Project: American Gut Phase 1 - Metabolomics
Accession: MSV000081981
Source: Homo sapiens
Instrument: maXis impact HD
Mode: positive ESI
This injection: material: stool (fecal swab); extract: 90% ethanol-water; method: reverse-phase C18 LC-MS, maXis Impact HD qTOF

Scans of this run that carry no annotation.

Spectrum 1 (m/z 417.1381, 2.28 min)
MZ,RelativeIntensity
257.052,100
373.152,44
357.155,41
345.156,40
132.064,30
329.154,23
259.063,21
375.167,15
241.054,14
139.081,13
358.149,13
415.227,12
286.139,12
86.098,12
231.073,12
258.161,10
89.069,9
122.071,9

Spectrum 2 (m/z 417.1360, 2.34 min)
MZ,RelativeIntensity
257.052,100
373.146,67
345.155,49
139.080,17
99.093,15
258.053,14
189.083,13
121.067,13
270.116,12
231.074,11
374.158,10
209.093,8
356.145,8
409.692,7
358.668,6
129.072,6
184.105,6
241.044,6

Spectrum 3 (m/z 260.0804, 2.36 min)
MZ,RelativeIntensity
123.080,100
124.085,99
238.044,90
174.100,57
173.094,45
86.095,42
253.113,30
110.071,30
188.070,27
243.133,26
157.097,23
116.068,21
106.053,15
217.038,13
229.841,13
210.062,13
102.056,12
122.070,12

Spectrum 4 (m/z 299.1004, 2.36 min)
MZ,RelativeIntensity
124.086,100
123.078,85
281.106,83
110.070,57
253.111,51
282.108,18
122.070,18
144.047,14
125.089,10
254.113,7
221.135,7
111.072,6
249.133,6
251.098,6
283.172,6
263.099,5
93.040,4
205.118,4

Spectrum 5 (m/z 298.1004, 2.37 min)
MZ,RelativeIntensity
124.085,100
281.106,82
110.070,65
123.078,50
253.112,44
282.110,18
221.138,11
144.047,11
249.133,11
125.091,10
283.175,9
122.069,9
251.092,9
254.113,7
137.086,6
163.095,5
139.096,5
283.105,5

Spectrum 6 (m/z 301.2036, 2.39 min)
MZ,RelativeIntensity
283.174,100
133.084,34
89.059,31
284.179,14
177.113,14
239.148,5
124.085,5
285.181,4
195.120,4
123.077,4
110.072,3
134.088,2
281.105,2
255.108,2
90.063,2
221.139,2
283.116,2
253.110,1

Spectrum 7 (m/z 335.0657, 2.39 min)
MZ,RelativeIntensity
335.068,100
247.049,17
333.115,12
293.060,11
313.979,9
213.104,9
298.197,9
326.164,9
139.086,8
275.108,8
132.065,8
224.004,8
289.089,8
84.043,7
206.023,7
203.094,7
273.879,7
133.055,7

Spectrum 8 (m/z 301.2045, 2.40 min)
MZ,RelativeIntensity
283.175,100
133.085,36
89.059,27
177.111,15
284.177,14
123.079,5
124.085,4
195.121,4
281.108,3
178.118,2
239.148,2
90.063,2
225.119,2
110.070,2
255.114,1
134.084,1
86.096,1
107.068,1

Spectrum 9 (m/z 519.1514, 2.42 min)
MZ,RelativeIntensity
519.148,100
472.116,85
124.085,85
123.078,54
347.068,42
282.114,31
110.070,26
473.113,22
283.120,19
474.110,16
221.137,12
253.111,11
263.099,8
349.061,8
125.092,7
173.094,6
174.101,6
249.133,6

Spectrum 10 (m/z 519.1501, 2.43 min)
MZ,RelativeIntensity
519.151,100
124.087,71
472.113,69
123.078,57
347.066,48
110.070,37
473.115,16
282.112,15
474.109,12
253.111,10
129.103,10
283.120,8
221.141,8
173.090,7
174.099,7
315.092,7
254.116,7
144.048,5

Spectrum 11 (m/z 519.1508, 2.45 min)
MZ,RelativeIntensity
519.153,100
124.086,76
472.116,67
123.078,56
110.070,34
347.065,31
282.117,17
221.138,14
473.118,13
173.089,9
253.112,8
474.110,8
349.066,7
348.069,7
264.103,7
283.119,6
129.104,6
174.100,6

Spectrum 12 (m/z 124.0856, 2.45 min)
MZ,RelativeIntensity
124.085,100
84.962,11
113.964,10
82.053,9
101.021,7
95.047,6
108.064,6
114.963,5

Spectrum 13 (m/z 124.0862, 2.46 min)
MZ,RelativeIntensity
124.086,100
96.043,8

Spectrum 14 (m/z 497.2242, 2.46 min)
MZ,RelativeIntensity
495.148,100
497.223,76
86.095,30
136.072,25
279.094,22
392.182,22
281.106,17
251.102,16
229.113,15
375.195,15
202.130,11
253.116,11
207.113,10
479.200,10
219.135,9
360.136,9
393.189,9
127.085,9

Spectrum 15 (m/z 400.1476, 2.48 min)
MZ,RelativeIntensity
400.148,100
281.109,48
253.110,35
315.095,32
314.087,30
283.098,12
282.106,12
398.198,11
233.060,10
98.071,10
316.082,9
122.057,9
211.109,8
167.128,8
215.138,8
81.067,8
245.960,8
370.424,8

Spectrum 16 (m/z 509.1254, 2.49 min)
MZ,RelativeIntensity
429.171,100
509.130,32
430.174,25
507.209,5
120.081,4
254.149,3
439.974,3
418.962,3
218.086,3
507.099,3
327.143,3
228.201,2
335.074,2
356.018,2
380.151,2
427.084,2
327.167,2
341.117,2

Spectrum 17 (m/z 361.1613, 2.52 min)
MZ,RelativeIntensity
132.063,100
202.106,24
230.097,16
183.111,14
86.057,9
305.161,9
359.226,8
184.097,8
193.080,8
361.161,7
98.018,6
101.085,6
126.092,6
329.170,6
137.048,6
166.982,6
147.116,5
262.093,5

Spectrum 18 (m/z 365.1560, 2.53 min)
MZ,RelativeIntensity
363.162,100
305.156,12
365.160,12
306.160,3

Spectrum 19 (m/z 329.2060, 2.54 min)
MZ,RelativeIntensity
133.085,100
89.059,93
327.200,88
177.111,47
134.088,12
221.138,10
239.147,9
90.062,5
283.174,4
178.114,3
87.044,3
123.079,3
131.067,2
222.144,2
309.199,2
195.120,2
179.119,1
110.073,1

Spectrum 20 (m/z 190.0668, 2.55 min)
MZ,RelativeIntensity
190.067,100
161.064,52
139.052,15
168.057,7
148.057,6
145.017,5
181.039,4
126.043,4
152.056,3
146.040,2
113.035,2
158.847,2
163.026,1
110.070,1
135.042,1
155.044,1
171.033,1
132.043,1

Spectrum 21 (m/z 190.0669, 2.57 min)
MZ,RelativeIntensity
190.067,100
161.064,26
139.051,14
126.042,9
168.055,4
177.044,3
135.047,3
148.056,3
117.038,3
159.049,2
163.027,2
145.016,1
146.042,1
100.989,1
181.042,1
162.990,1
155.046,1
104.029,1

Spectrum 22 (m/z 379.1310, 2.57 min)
MZ,RelativeIntensity
377.141,100
379.134,21
319.137,15
277.095,2
320.139,2

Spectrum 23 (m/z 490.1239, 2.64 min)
MZ,RelativeIntensity
124.087,100
490.126,90
123.078,61
282.113,39
110.072,29
253.113,19
221.148,8
133.086,8
267.143,8
125.096,8
249.136,7
409.351,7
488.275,7
159.076,6
165.051,6
209.092,6
475.277,6
284.115,6

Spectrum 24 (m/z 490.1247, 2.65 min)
MZ,RelativeIntensity
490.125,100
124.085,93
123.078,49
110.071,48
282.112,30
118.089,15
221.138,14
253.115,12
205.087,11
233.083,11
125.094,11
447.188,8
124.031,8
333.138,7
249.129,6
488.279,6
235.979,6
312.155,6

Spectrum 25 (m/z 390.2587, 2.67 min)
MZ,RelativeIntensity
371.227,100
133.085,36
89.059,33
372.231,21
177.111,20
388.252,16
221.137,5
373.231,4
327.201,3
283.174,3
134.089,2
265.164,2
178.113,2
205.090,1
90.062,1
239.147,1

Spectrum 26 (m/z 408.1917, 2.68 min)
MZ,RelativeIntensity
408.192,100
349.183,53
350.187,9

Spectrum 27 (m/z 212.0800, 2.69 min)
MZ,RelativeIntensity
212.080,100
183.077,27
161.065,26
139.052,12
148.056,6
190.066,3
174.070,3
207.051,3
163.025,3
126.044,3
155.047,3
159.046,3
145.017,3
168.055,3
152.061,2
189.042,2
177.042,2
203.057,1

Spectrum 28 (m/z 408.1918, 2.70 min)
MZ,RelativeIntensity
408.192,100
349.183,57
350.187,9

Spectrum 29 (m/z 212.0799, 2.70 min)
MZ,RelativeIntensity
212.080,100
183.077,27
161.064,20
139.052,14
174.072,4
126.042,3
189.043,3
146.038,3
148.055,2
152.061,2
168.053,2
159.047,2
145.017,2
190.068,2
207.057,2
117.039,1
181.032,1
181.068,1

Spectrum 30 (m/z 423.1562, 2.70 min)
MZ,RelativeIntensity
423.156,100
421.169,59
363.162,10
321.119,5
233.069,5
251.080,4
277.096,3
207.052,3
365.148,3
420.999,2
364.168,2
189.043,2
305.155,2
163.027,2
145.016,1
247.086,1
203.059,1
177.042,1
